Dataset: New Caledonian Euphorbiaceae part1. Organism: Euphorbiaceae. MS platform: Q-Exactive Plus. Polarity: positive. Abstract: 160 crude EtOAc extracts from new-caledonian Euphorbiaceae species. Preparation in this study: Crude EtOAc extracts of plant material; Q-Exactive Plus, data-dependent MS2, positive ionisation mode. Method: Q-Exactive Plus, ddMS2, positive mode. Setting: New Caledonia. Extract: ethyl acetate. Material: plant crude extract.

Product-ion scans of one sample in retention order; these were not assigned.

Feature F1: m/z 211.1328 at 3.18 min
peak_mz = 67.0548 69.0704 81.0703 91.0545 93.0701 95.0858 97.0651 105.0700 119.0855 121.1011 123.1168 147.1166 157.1009 175.1116
abundance = 344 237 999 431 241 220 221 551 555 410 408 940 377 263

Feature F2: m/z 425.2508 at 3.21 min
peak_mz = 113.0584 114.0914 176.0081 269.1371 425.2513
abundance = 18 118 16 21 999

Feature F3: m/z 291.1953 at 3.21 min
peak_mz = 67.0548 69.0703 81.0703 93.0702 95.0859 107.0493 107.0858 109.0651 119.0855 133.1012 135.0804 145.1009 149.0957 291.1951
abundance = 421 380 859 609 455 434 466 357 513 376 999 416 484 839

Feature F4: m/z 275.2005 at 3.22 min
peak_mz = 67.0548 81.0704 91.0546 93.0702 95.0858 105.0701 107.0857 119.0856 131.0852 133.1011 145.1011 147.1167 159.1165 275.2004
abundance = 249 513 503 393 339 817 292 667 320 999 312 744 255 957

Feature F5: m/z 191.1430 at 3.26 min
peak_mz = 71.0496 93.0701 105.0700 107.0857 109.1013 121.1012 131.0855 133.1010 135.0804 145.1010 147.1166 149.1326 173.1322 191.1429
abundance = 412 229 287 923 806 750 564 510 237 192 382 241 613 999

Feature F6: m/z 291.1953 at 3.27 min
peak_mz = 63.9981 67.0547 79.0547 81.0702 93.0701 95.0858 105.0699 107.0856 109.1013 119.0855 131.0851 135.0803 149.0955 291.1948
abundance = 641 534 499 999 548 783 442 598 464 474 499 757 481 773

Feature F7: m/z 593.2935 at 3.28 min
peak_mz = 54.9922 170.1962 190.1293 221.0789 323.1095 329.7778 383.1307 533.2700 593.2920
abundance = 20 23 22 31 97 27 242 178 999

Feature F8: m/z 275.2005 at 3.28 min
peak_mz = 67.0548 81.0702 91.0546 93.0702 95.0859 105.0700 107.0857 119.0856 131.0854 133.1010 145.1010 147.1167 159.1166 275.2000
abundance = 283 418 406 327 348 809 338 699 251 968 285 742 285 999

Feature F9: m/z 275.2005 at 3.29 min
peak_mz = 67.0548 79.0547 81.0703 91.0545 93.0702 95.0858 105.0700 107.0856 119.0856 131.0855 133.1011 145.1010 147.1166 275.2001
abundance = 304 315 534 575 403 308 942 470 783 330 999 368 763 930

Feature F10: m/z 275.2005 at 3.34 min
peak_mz = 67.0548 79.0548 81.0703 91.0546 93.0702 95.0858 105.0701 107.0857 119.0856 121.1011 133.1011 145.1010 147.1167 275.2005
abundance = 262 223 392 358 262 294 713 337 643 218 999 280 634 836

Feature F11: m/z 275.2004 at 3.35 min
peak_mz = 67.0548 79.0547 81.0704 91.0546 93.0703 95.0859 105.0702 107.0858 119.0857 131.0856 133.1012 145.1012 147.1168 275.2004
abundance = 288 243 462 433 348 306 775 378 700 234 999 298 638 750

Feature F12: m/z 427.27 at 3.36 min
peak_mz = 64.9744 64.9780 105.9229 121.0287 245.9681 278.7229 390.8074 427.2665
abundance = 34 131 18 28 19 18 20 999

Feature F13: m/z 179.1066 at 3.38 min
peak_mz = 59.0498 91.0545 93.0702 105.0701 107.0857 119.0856 121.0648 133.1011 134.1043 135.1168 155.9744 161.0959 174.9848 179.1064
abundance = 52 59 221 112 421 56 163 999 51 53 46 559 51 819

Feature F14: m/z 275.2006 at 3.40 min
peak_mz = 67.0548 81.0703 91.0546 93.0702 95.0858 105.0701 107.0857 119.0856 121.1012 133.1011 145.1011 147.1167 159.1167 275.2003
abundance = 274 411 401 357 332 745 301 692 253 993 332 761 310 999

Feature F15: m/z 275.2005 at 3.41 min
peak_mz = 67.0548 69.0705 79.0546 81.0703 91.0546 93.0702 95.0859 105.0701 107.0857 119.0856 133.1011 145.1011 147.1167 275.2003
abundance = 325 268 268 528 509 422 367 819 406 841 999 285 841 769

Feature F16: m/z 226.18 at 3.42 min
peak_mz = 55.0549 57.0706 67.0547 69.0704 81.0703 83.0859 93.0702 95.0857 97.1014 107.0857 121.1012 163.1478 180.1744 226.1794
abundance = 238 209 271 343 647 731 311 549 434 464 337 515 999 322

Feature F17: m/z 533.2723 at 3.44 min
peak_mz = 341.1217 377.1919 503.2624 504.2648 533.2713
abundance = 19 20 60 13 999

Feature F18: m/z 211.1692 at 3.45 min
peak_mz = 69.0704 81.0337 81.0702 83.0495 83.0860 93.0703 95.0859 107.0856 109.1012 119.0852 123.0802 133.1008 135.1165 175.1482
abundance = 281 112 323 183 206 187 414 235 999 209 174 232 680 204

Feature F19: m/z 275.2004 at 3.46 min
peak_mz = 55.0549 67.0548 81.0703 91.0545 93.0702 95.0858 105.0700 107.0856 119.0855 131.0856 133.1010 145.1010 147.1166 275.2001
abundance = 262 259 433 470 416 352 852 274 774 257 999 277 863 933

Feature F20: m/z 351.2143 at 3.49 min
peak_mz = 67.0548 81.0702 93.0698 95.0855 105.0702 107.0855 109.1013 114.0910 133.1007 135.0820 145.1008 147.1160 158.9948 351.2142
abundance = 65 107 66 81 98 90 69 85 74 65 66 79 87 999

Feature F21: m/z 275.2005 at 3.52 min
peak_mz = 67.0548 69.0705 81.0702 91.0544 93.0701 95.0857 105.0700 107.0855 119.0855 131.0852 133.1010 145.1011 147.1165 275.1999
abundance = 267 210 309 419 265 323 703 260 703 228 997 249 626 999

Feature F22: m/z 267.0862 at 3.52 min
peak_mz = 188.0463 191.0337 205.0492 206.0571 216.0415 219.0285 221.0439 223.0598 237.0389 238.0420 251.0548 252.0623 267.0858
abundance = 98 58 43 150 58 306 102 156 999 65 63 383 906

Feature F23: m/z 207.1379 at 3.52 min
peak_mz = 97.0651 109.0649 111.0806 115.9642 119.0857 121.1013 123.0805 147.1167 149.0959 151.0752 165.1272 171.1165 189.1271 207.1376
abundance = 271 999 766 206 212 213 220 449 300 422 250 258 449 457

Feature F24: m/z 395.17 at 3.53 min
peak_mz = 64.0731 98.0966 182.1535 311.1166
abundance = 126 999 127 478

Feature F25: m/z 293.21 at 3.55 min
peak_mz = 55.0549 67.0548 69.0704 81.0703 93.0702 95.0860 105.0700 107.0858 109.0649 109.1015 119.0857 121.1012 233.1507 275.2012
abundance = 374 559 424 999 495 545 481 587 450 404 442 535 843 409

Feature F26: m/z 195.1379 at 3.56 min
peak_mz = 67.0547 79.0546 81.0703 90.9481 91.0545 93.0701 95.0859 107.0856 118.9247 133.1010 135.1165 149.1325 153.0906 195.1369
abundance = 578 305 999 355 406 785 543 558 395 554 854 307 335 362

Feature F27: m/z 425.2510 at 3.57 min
peak_mz = 56.0149 81.0232 95.0861 100.0431 262.0664 280.0738 289.1288 341.2472 344.2103 425.2501
abundance = 11 13 12 11 11 11 12 12 12 999

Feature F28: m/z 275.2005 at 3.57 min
peak_mz = 67.0548 81.0704 91.0545 93.0702 95.0858 105.0701 107.0857 119.0856 121.1012 131.0854 133.1011 145.1010 147.1167 275.2003
abundance = 307 563 425 325 349 723 380 730 249 259 999 290 633 919

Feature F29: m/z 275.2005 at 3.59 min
peak_mz = 67.0548 69.0704 79.0546 81.0703 91.0545 93.0702 95.0858 105.0701 107.0857 119.0856 121.1010 133.1010 147.1165 275.2002
abundance = 458 376 446 818 515 646 506 975 517 857 342 999 740 779

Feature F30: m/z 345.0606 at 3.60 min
peak_mz = 285.0382 313.0340 314.0391 315.0132 329.0293 330.0367 331.0392 345.0602
abundance = 105 999 131 115 74 963 100 689

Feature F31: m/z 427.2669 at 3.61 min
peak_mz = 81.0701 95.0858 121.0286 239.2818 427.2657
abundance = 24 39 92 19 999

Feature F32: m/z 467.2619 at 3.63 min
peak_mz = 114.0911 131.0491 276.2616 326.3961 348.3939 351.2126 407.2394 408.2398 467.2600
abundance = 53 70 50 51 52 243 886 56 999

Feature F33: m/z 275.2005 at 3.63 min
peak_mz = 67.0548 81.0703 91.0546 93.0702 95.0858 105.0701 107.0858 119.0856 131.0854 133.1011 145.1010 147.1167 159.1165 275.2002
abundance = 221 390 434 274 257 721 309 675 240 999 234 539 225 847

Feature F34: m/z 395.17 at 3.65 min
peak_mz = 98.0967 182.1536 311.1169
abundance = 999 171 553

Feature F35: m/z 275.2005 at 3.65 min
peak_mz = 67.0548 79.0547 81.0703 91.0546 93.0702 95.0859 105.0701 107.0858 119.0856 131.0854 133.1012 145.1010 147.1167 275.2003
abundance = 315 267 527 453 380 313 799 358 753 257 999 303 546 713

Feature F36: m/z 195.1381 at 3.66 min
peak_mz = 67.0548 79.0547 81.0340 81.0703 83.0497 91.0546 93.0702 95.0858 107.0858 118.9248 133.1010 135.1167 159.1169 195.1378
abundance = 496 302 570 999 207 305 603 461 260 242 340 572 229 237

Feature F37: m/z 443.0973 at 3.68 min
peak_mz = 161.0230 165.0544 178.0259 193.0494 194.0526 207.0287 207.0645 221.0442 222.0515
abundance = 58 55 116 999 50 121 51 155 56

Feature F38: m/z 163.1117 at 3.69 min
peak_mz = 69.0341 84.9602 91.0545 93.0703 105.0702 107.0858 113.9639 119.0857 121.0650 121.1013 135.0809 135.1168 145.1012 163.1117
abundance = 153 87 57 359 101 966 97 132 60 426 63 999 459 830

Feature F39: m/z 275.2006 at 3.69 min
peak_mz = 67.0548 81.0703 91.0546 93.0702 95.0858 105.0701 107.0857 119.0856 131.0855 133.1011 145.1010 147.1167 161.1322 275.2002
abundance = 281 407 493 377 333 827 311 820 304 954 326 769 267 999

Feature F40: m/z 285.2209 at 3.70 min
peak_mz = 95.0859 109.1014 121.1014 131.0856 143.0855 145.1012 157.1012 171.1166 211.1481 227.1794 229.1590 239.1794 267.2105 285.2211
abundance = 233 275 173 287 171 155 168 170 151 320 158 216 413 999

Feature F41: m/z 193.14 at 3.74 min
peak_mz = 100.0760 119.0493 120.0526 193.1416
abundance = 76 999 156 113

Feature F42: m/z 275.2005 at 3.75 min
peak_mz = 67.0548 81.0703 91.0546 93.0703 95.0858 105.0701 107.0857 119.0856 131.0853 133.1011 145.1011 147.1167 159.1169 275.2002
abundance = 280 421 504 410 318 814 276 852 296 999 306 850 273 999

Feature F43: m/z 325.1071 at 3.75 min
peak_mz = 149.0232 209.0968 237.0907 267.1015 281.0806 282.0854 295.0964 307.0963
abundance = 575 49 76 463 999 59 230 44

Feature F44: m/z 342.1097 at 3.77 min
peak_mz = 93.0701 211.0746 218.8679 241.0860 269.0802 281.0804 283.0592 297.0754 298.0835 299.0869
abundance = 49 47 44 543 638 122 217 143 999 61

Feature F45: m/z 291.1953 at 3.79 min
peak_mz = 57.0342 67.0548 79.0547 81.0703 93.0702 105.0701 107.0858 109.0650 119.0857 131.0854 135.0804 145.1011 149.0959 291.1950
abundance = 480 334 358 539 476 319 380 597 370 378 999 360 374 389

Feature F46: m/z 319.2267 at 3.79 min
peak_mz = 67.0548 81.0705 119.0857 129.0697 131.0855 133.1010 143.0855 145.1013 161.1324 171.1167 189.1272 190.1302 283.2054 319.2271
abundance = 112 80 119 165 354 246 134 91 157 373 999 87 98 107

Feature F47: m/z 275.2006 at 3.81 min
peak_mz = 67.0547 81.0703 91.0546 93.0701 95.0858 105.0701 107.0857 119.0857 131.0855 133.1011 145.1011 147.1166 159.1170 275.2002
abundance = 290 401 465 343 320 843 327 791 311 999 278 746 279 987

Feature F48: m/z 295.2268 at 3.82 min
peak_mz = 71.0496 81.0704 93.0701 95.0860 97.0649 105.0700 107.0858 109.1011 111.0806 121.1011 127.1118 133.1011 173.1319 191.1427
abundance = 529 472 356 571 249 306 753 263 277 305 999 426 429 348

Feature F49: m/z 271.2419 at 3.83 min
peak_mz = 95.0858 107.0856 109.1013 119.0857 121.1012 133.1011 149.1321 159.1166 161.1323 163.1478 187.1478 201.1636 215.1790 271.2415
abundance = 241 140 257 149 137 140 136 128 134 130 131 211 228 999

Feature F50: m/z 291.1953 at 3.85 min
peak_mz = 67.0548 79.0546 81.0703 93.0702 95.0859 105.0702 107.0858 109.0650 119.0856 131.0853 135.0803 145.1011 149.0959 161.0959
abundance = 463 417 874 477 435 394 599 651 593 473 999 419 409 371

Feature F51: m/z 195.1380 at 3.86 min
peak_mz = 67.0548 79.0547 81.0340 81.0703 83.0495 91.0546 93.0702 95.0858 107.0856 121.0646 133.1012 135.1167 149.1324 159.1163
abundance = 609 387 560 999 247 279 793 592 403 259 348 524 283 260

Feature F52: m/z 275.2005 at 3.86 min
peak_mz = 67.0548 81.0703 91.0546 93.0701 95.0858 105.0701 107.0857 119.0856 121.1013 131.0855 133.1011 145.1011 147.1167 275.2003
abundance = 267 407 472 310 304 799 299 673 243 251 999 291 690 925

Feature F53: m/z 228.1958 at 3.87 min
peak_mz = 55.0549 67.0548 69.0705 81.0704 83.0860 95.0859 97.1015 109.1014 111.0805 119.0858 123.1166 133.1011 175.1479 212.0647
abundance = 190 443 244 447 430 999 232 772 97 154 93 156 206 116

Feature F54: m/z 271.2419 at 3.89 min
peak_mz = 64.0836 81.0703 95.0859 107.0858 109.1014 119.0858 121.1011 133.1013 149.1324 159.1166 161.1325 201.1637 215.1790 271.2417
abundance = 167 136 325 146 337 162 181 150 144 160 148 225 171 999

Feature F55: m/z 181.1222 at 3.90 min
peak_mz = 55.0549 57.0706 83.0496 93.0702 95.0859 107.0857 111.0442 121.1013 125.0597 135.0805 135.1167 145.1010 163.1115 181.1221
abundance = 129 99 90 153 182 311 665 119 210 160 421 181 334 999

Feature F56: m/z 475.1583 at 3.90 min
peak_mz = 53.0394 105.0340 118.0023 145.0894 271.9523 313.1018 376.6755 475.1573
abundance = 9 77 10 11 11 9 10 999

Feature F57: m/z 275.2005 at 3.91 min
peak_mz = 67.0548 69.0704 81.0703 91.0546 93.0702 95.0859 105.0701 107.0856 119.0856 133.1011 145.1011 147.1167 159.1167 275.2004
abundance = 252 233 455 533 317 339 917 330 743 999 334 781 252 804

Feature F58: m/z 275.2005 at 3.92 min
peak_mz = 69.0705 81.0703 91.0545 93.0702 95.0858 105.0701 107.0858 119.0856 133.1011 145.1010 147.1166 159.1165 161.1321 275.2001
abundance = 231 392 442 323 263 885 299 761 999 299 820 243 232 971

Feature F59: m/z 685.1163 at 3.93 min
peak_mz = 63.8963 158.9977 251.1020 260.0281 546.6793 609.0630 623.0817 655.0957
abundance = 999 58 54 100 67 526 849 119

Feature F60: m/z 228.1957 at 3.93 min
peak_mz = 55.0549 67.0548 69.0704 81.0703 83.0859 93.0703 95.0858 97.1015 109.1014 119.0855 123.1172 133.1010 147.1169 175.1480
abundance = 227 398 205 452 404 109 999 251 860 158 82 139 84 180

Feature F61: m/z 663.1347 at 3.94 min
peak_mz = 193.0493 221.0447 237.0389 364.0572 365.0273 367.0443 379.0443 380.0516 381.0590 383.0380 395.0808 398.0630 413.0865 414.0858
abundance = 72 91 147 107 92 106 105 194 205 110 117 214 999 92

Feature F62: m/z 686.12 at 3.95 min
peak_mz = 260.0285 417.0602 418.0629 447.0697 449.0476 621.0690 622.0649 624.0492 625.0589 627.0723 639.0748 640.0771 655.0703 656.0715
abundance = 156 397 140 206 134 188 129 232 158 142 999 659 266 162

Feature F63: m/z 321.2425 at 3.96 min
peak_mz = 83.0860 95.0858 109.1013 121.1013 127.1117 131.0854 133.1010 135.1167 159.1168 173.1323 227.1793 267.2104 285.2209 303.2314
abundance = 445 461 818 315 423 502 328 473 531 701 300 650 999 304

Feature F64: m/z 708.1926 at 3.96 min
peak_mz = 63.9002 221.0439 237.0383 364.0551 381.0593 398.0637 413.0866 414.0899 427.1020 441.0805 617.0882
abundance = 111 59 72 62 75 125 999 80 52 86 42

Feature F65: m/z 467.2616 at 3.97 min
peak_mz = 205.8058 269.1359 283.1505 293.0302 309.1670 347.2469 350.8235 351.2122 407.2397 408.2446 467.2615
abundance = 45 487 50 43 294 43 42 69 999 178 794

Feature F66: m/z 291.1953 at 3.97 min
peak_mz = 81.0704 93.0702 95.0858 107.0858 109.0650 111.0806 117.0698 119.0856 131.0854 135.0804 145.1011 147.0806 151.0753 207.1377
abundance = 759 470 503 517 456 579 380 558 364 807 521 415 999 682

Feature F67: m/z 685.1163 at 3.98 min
peak_mz = 387.0488 401.0219 417.0615 433.0556 447.0690 449.0470 609.0511 621.0602 624.0485 627.0766 639.0743 640.0699 655.0696 685.1146
abundance = 49 54 278 104 137 112 51 182 171 57 999 98 273 113

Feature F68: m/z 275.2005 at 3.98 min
peak_mz = 67.0548 81.0704 91.0546 93.0702 95.0859 105.0702 107.0857 119.0856 131.0856 133.1012 145.1011 147.1167 159.1168 275.2003
abundance = 241 359 408 282 273 778 296 731 226 999 325 657 210 808

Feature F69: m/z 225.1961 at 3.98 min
peak_mz = 61.0403 83.0860 100.1124 143.1179 225.1960
abundance = 99 127 820 197 999

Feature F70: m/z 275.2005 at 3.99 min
peak_mz = 67.0548 79.0547 81.0703 91.0546 93.0703 95.0858 105.0701 107.0858 119.0856 131.0855 133.1011 145.1011 147.1167 275.2004
abundance = 331 325 474 521 429 412 904 362 911 283 999 323 679 782

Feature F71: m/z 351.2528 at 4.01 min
peak_mz = 79.0547 81.0703 93.0702 95.0858 105.0700 107.0857 119.0856 121.1012 133.1011 135.1168 147.1167 149.1323 161.1323 259.2053
abundance = 436 577 712 483 508 560 684 538 772 627 909 397 649 999

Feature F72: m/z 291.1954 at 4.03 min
peak_mz = 55.0549 57.0341 79.0547 81.0703 93.0702 105.0701 107.0858 109.0650 117.0698 119.0856 131.0855 135.0804 145.1009 147.0804
abundance = 349 330 448 570 403 368 405 474 317 605 457 999 483 481

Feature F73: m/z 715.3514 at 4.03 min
peak_mz = 347.0959 363.0908 483.2197 493.1535 553.2979 554.3032 645.2698 715.3500
abundance = 148 109 81 105 913 102 83 999

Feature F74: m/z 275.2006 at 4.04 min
peak_mz = 67.0549 69.0704 81.0704 91.0546 93.0702 95.0858 105.0701 107.0857 119.0857 131.0855 133.1011 145.1012 147.1167 275.2004
abundance = 219 201 333 469 301 252 839 254 704 264 999 304 685 706

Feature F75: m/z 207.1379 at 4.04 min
peak_mz = 67.0548 79.0547 81.0703 91.0546 93.0702 105.0701 107.0857 115.9641 119.0856 147.1166 171.1166 184.9690 189.1273 207.1373
abundance = 145 327 150 256 999 161 104 217 96 661 190 102 117 131

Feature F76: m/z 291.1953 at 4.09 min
peak_mz = 57.0342 67.0548 79.0546 81.0703 91.0545 93.0702 105.0701 109.0650 117.0701 119.0856 131.0856 135.0804 145.1010 217.1585
abundance = 999 356 279 398 431 332 361 369 339 259 373 507 357 258

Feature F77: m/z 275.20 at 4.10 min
peak_mz = 69.0704 81.0704 91.0546 93.0703 95.0858 105.0701 107.0856 119.0856 121.1013 131.0854 133.1011 145.1011 147.1167 275.2003
abundance = 269 358 407 312 289 780 305 742 241 273 999 340 632 902

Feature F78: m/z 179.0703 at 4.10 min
peak_mz = 81.0338 91.0546 93.0703 119.0493 123.0805 133.0647 134.9563 136.0279 145.0334 150.9512 151.0753 155.9743 174.9847 179.0705
abundance = 159 323 126 169 253 276 153 117 187 129 979 247 226 999

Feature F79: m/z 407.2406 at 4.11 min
peak_mz = 79.0550 109.1016 212.1180 285.3131 325.6912 407.2408
abundance = 54 65 258 58 55 999

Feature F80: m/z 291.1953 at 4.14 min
peak_mz = 55.0549 79.0547 81.0703 91.0545 93.0703 97.1016 105.0701 107.0858 119.0855 125.0962 131.0854 135.0803 145.1012 147.0801
abundance = 515 652 879 464 460 491 424 573 999 428 547 469 565 869

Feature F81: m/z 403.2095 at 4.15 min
peak_mz = 169.0470 240.2316 292.1645 373.0915 374.0952 375.2129 388.1156 403.2082
abundance = 50 154 92 999 107 115 140 930

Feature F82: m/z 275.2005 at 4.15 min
peak_mz = 67.0548 81.0703 91.0546 93.0702 95.0858 105.0701 107.0858 119.0856 131.0854 133.1011 145.1012 147.1167 159.1167 275.2003
abundance = 269 387 460 301 317 756 361 713 241 999 275 695 242 884

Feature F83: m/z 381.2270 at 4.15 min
peak_mz = 57.0342 67.0547 81.0704 83.0495 91.0545 93.0703 95.0860 105.0701 107.0492 111.0443 119.0854 131.0853 145.1011 177.1271
abundance = 429 316 253 718 267 275 276 234 240 999 250 196 244 203

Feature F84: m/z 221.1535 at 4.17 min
peak_mz = 79.0546 81.0704 91.0545 93.0701 95.0494 95.0856 105.0701 107.0857 119.0855 121.1011 161.1324 174.9843 185.1324 221.1532
abundance = 401 459 171 999 478 221 339 846 363 199 484 186 231 683

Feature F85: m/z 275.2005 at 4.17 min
peak_mz = 67.0547 79.0547 81.0703 91.0545 93.0702 95.0858 105.0701 107.0856 119.0855 121.1013 133.1011 145.1010 147.1166 275.2002
abundance = 330 318 472 471 445 367 762 394 708 242 999 274 542 641

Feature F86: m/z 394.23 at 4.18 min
peak_mz = 64.0363 64.0400 83.0107 98.0967 182.1542 195.0987 235.1303 311.1169 333.2032 334.2065 394.2256
abundance = 87 304 91 999 201 44 265 573 363 120 123

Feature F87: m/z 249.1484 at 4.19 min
peak_mz = 69.0705 81.0704 95.0858 113.0234 121.1013 123.1171 137.0597 147.1168 161.1324 179.0702 189.1272 207.1377 231.1383 249.1484
abundance = 115 143 137 281 313 145 313 305 134 340 188 698 163 999

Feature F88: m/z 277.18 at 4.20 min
peak_mz = 67.0548 69.0705 79.0547 81.0703 93.0702 95.0859 107.0858 111.0442 119.0858 121.1012 133.1013 135.1167 137.0596 147.1167
abundance = 108 86 98 245 202 127 148 122 86 130 91 119 999 91

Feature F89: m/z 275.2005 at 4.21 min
peak_mz = 67.0548 81.0703 91.0546 93.0702 95.0859 105.0701 107.0857 119.0856 121.1013 133.1011 145.1010 147.1167 159.1167 275.2002
abundance = 325 491 540 321 332 800 317 915 249 999 299 758 247 928

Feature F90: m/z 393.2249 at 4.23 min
peak_mz = 64.0925 64.0960 83.0106 149.0232 150.0269 195.0999 235.1304 275.1606 315.1899 333.2036 334.2065 393.2241
abundance = 85 501 175 247 79 290 699 260 74 999 60 603

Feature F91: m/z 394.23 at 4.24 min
peak_mz = 83.0107 98.0968 182.1540 195.0990 235.1305 236.1333 275.1613 311.1172 333.2038 334.2076 394.2261
abundance = 43 999 153 183 323 74 91 588 369 153 118
